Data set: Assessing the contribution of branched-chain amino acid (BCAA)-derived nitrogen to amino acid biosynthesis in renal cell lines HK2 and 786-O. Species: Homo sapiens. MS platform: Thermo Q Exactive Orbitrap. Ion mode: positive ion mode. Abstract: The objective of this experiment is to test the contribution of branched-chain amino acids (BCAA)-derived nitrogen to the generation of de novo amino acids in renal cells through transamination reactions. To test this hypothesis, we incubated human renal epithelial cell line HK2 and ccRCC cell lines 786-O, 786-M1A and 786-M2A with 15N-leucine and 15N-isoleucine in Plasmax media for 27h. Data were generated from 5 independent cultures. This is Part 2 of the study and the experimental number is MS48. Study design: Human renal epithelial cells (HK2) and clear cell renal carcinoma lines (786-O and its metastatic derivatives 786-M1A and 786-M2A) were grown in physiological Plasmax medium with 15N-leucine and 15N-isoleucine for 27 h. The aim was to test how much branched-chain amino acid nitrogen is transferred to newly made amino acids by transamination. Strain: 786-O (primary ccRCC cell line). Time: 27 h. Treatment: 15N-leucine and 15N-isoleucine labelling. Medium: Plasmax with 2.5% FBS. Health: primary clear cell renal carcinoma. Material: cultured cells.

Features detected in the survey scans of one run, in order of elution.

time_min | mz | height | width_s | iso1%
1.43 | 449.336 | 5.2e5 | 17 | -
1.43 | 728.555 | 5.1e5 | 10 | 54
1.43 | 454.291 | 4.9e5 | 37 | -
1.43 | 113.132 | 4.6e5 | 14 | -
1.43 | 618.398 | 4.5e5 | 13 | -
1.43 | 436.341 | 4.1e5 | 12 | -
1.43 | 429.238 | 3.7e5 | 8 | -
1.43 | 684.200 | 3.5e5 | 13 | -
1.43 | 552.195 | 3.5e5 | 4 | -
1.43 | 700.482 | 3.3e5 | 13 | 50
1.43 | 738.538 | 3.2e5 | 19 | 56
1.43 | 490.387 | 3.1e5 | 14 | -
1.43 | 494.171 | 2.9e5 | 5 | -
1.43 | 584.397 | 2.8e5 | 7 | -
1.43 | 682.426 | 2.7e5 | 8 | 89
1.43 | 375.158 | 2.7e5 | 12 | -
1.43 | 700.524 | 2.5e5 | 12 | -
1.43 | 722.996 | 2.0e5 | 7 | -
1.43 | 480.352 | 2.0e5 | 8 | -
1.43 | 626.212 | 1.9e5 | 5 | -
1.43 | 674.509 | 1.8e5 | 8 | -
1.43 | 391.493 | 1.7e5 | 5 | -
1.43 | 658.471 | 1.7e5 | 7 | -
1.45 | 480.156 | 9.6e5 | 9 | 37
1.45 | 422.325 | 9.5e5 | 12 | 31
1.45 | 371.100 | 9.1e5 | 8 | -
1.45 | 631.412 | 8.8e5 | 9 | 75
1.45 | 463.129 | 8.6e5 | 8 | 39
1.45 | 408.294 | 7.1e5 | 10 | -
1.45 | 364.268 | 7.0e5 | 9 | -
1.45 | 587.386 | 6.3e5 | 7 | 50
1.45 | 121.028 | 5.5e5 | 12 | -
1.45 | 526.429 | 4.9e5 | 13 | -
1.45 | 261.148 | 4.6e5 | 9 | -
1.45 | 706.451 | 4.3e5 | 9 | -
1.45 | 690.504 | 4.0e5 | 13 | -
1.45 | 445.118 | 3.7e5 | 8 | -
1.45 | 610.414 | 3.6e5 | 9 | -
1.45 | 466.336 | 3.5e5 | 9 | -
1.45 | 543.360 | 3.4e5 | 8 | -
1.45 | 124.999 | 3.4e5 | 14 | -
1.45 | 740.554 | 3.1e5 | 19 | -
1.45 | 661.421 | 2.9e5 | 5 | -
1.45 | 450.340 | 2.8e5 | 10 | -
1.45 | 614.481 | 2.8e5 | 9 | -
1.45 | 97.820 | 2.8e5 | 10 | -
1.45 | 714.501 | 2.6e5 | 10 | -
1.45 | 424.253 | 2.3e5 | 7 | -
1.45 | 392.313 | 1.9e5 | 5 | -
1.45 | 725.481 | 1.8e5 | 5 | -
1.45 | 688.443 | 1.7e5 | 8 | -
1.45 | 508.186 | 1.7e5 | 7 | -
1.47 | 742.570 | 1.1e6 | 12 | 57
1.47 | 719.464 | 9.9e5 | 8 | 84
1.47 | 653.425 | 9.7e5 | 9 | 92
1.47 | 81.505 | 9.1e5 | 9 | -
1.47 | 741.476 | 8.7e5 | 10 | 84
1.47 | 297.081 | 8.7e5 | 10 | -
1.47 | 482.367 | 8.3e5 | 10 | 28
1.47 | 223.063 | 8.2e5 | 12 | -
1.47 | 184.073 | 8.0e5 | 14 | -
1.47 | 452.320 | 7.9e5 | 10 | -
1.47 | 692.555 | 7.8e5 | 9 | 54
1.47 | 81.504 | 7.5e5 | 9 | -
1.47 | 392.184 | 7.5e5 | 10 | -
1.47 | 609.399 | 7.1e5 | 9 | 77
1.47 | 698.463 | 6.5e5 | 9 | -
1.47 | 742.490 | 6.5e5 | 9 | 44
1.47 | 702.502 | 6.4e5 | 10 | 70
1.47 | 526.394 | 5.4e5 | 10 | -
1.47 | 422.346 | 5.0e5 | 10 | -
1.47 | 565.372 | 4.9e5 | 9 | 54
1.47 | 689.454 | 4.6e5 | 8 | -
1.47 | 733.482 | 4.5e5 | 10 | 64
1.47 | 714.539 | 4.1e5 | 13 | -
1.47 | 654.439 | 4.0e5 | 13 | -
1.47 | 466.373 | 3.8e5 | 9 | -
1.47 | 406.137 | 3.8e5 | 10 | -
1.47 | 468.315 | 3.7e5 | 8 | -
1.47 | 490.328 | 3.6e5 | 7 | -
1.47 | 711.468 | 3.6e5 | 9 | -
1.47 | 540.372 | 3.6e5 | 9 | -
1.47 | 512.341 | 3.4e5 | 7 | -
1.47 | 81.170 | 3.3e5 | 10 | -
1.47 | 512.414 | 3.3e5 | 7 | -
1.47 | 617.396 | 3.1e5 | 9 | -
1.47 | 645.427 | 3.1e5 | 9 | -
1.47 | 572.361 | 3.0e5 | 7 | -
1.47 | 436.325 | 2.9e5 | 10 | -
1.47 | 255.231 | 2.9e5 | 16 | -
1.47 | 81.169 | 2.9e5 | 9 | -
1.47 | 623.415 | 2.8e5 | 12 | -
1.47 | 336.309 | 2.6e5 | 17 | -
1.47 | 658.507 | 2.6e5 | 5 | -
1.47 | 660.414 | 2.6e5 | 10 | 83
1.47 | 528.336 | 2.5e5 | 5 | -
1.47 | 672.448 | 2.4e5 | 8 | -
1.47 | 183.137 | 2.4e5 | 13 | -
1.47 | 594.375 | 2.4e5 | 8 | -
1.47 | 82.951 | 2.4e5 | 9 | -
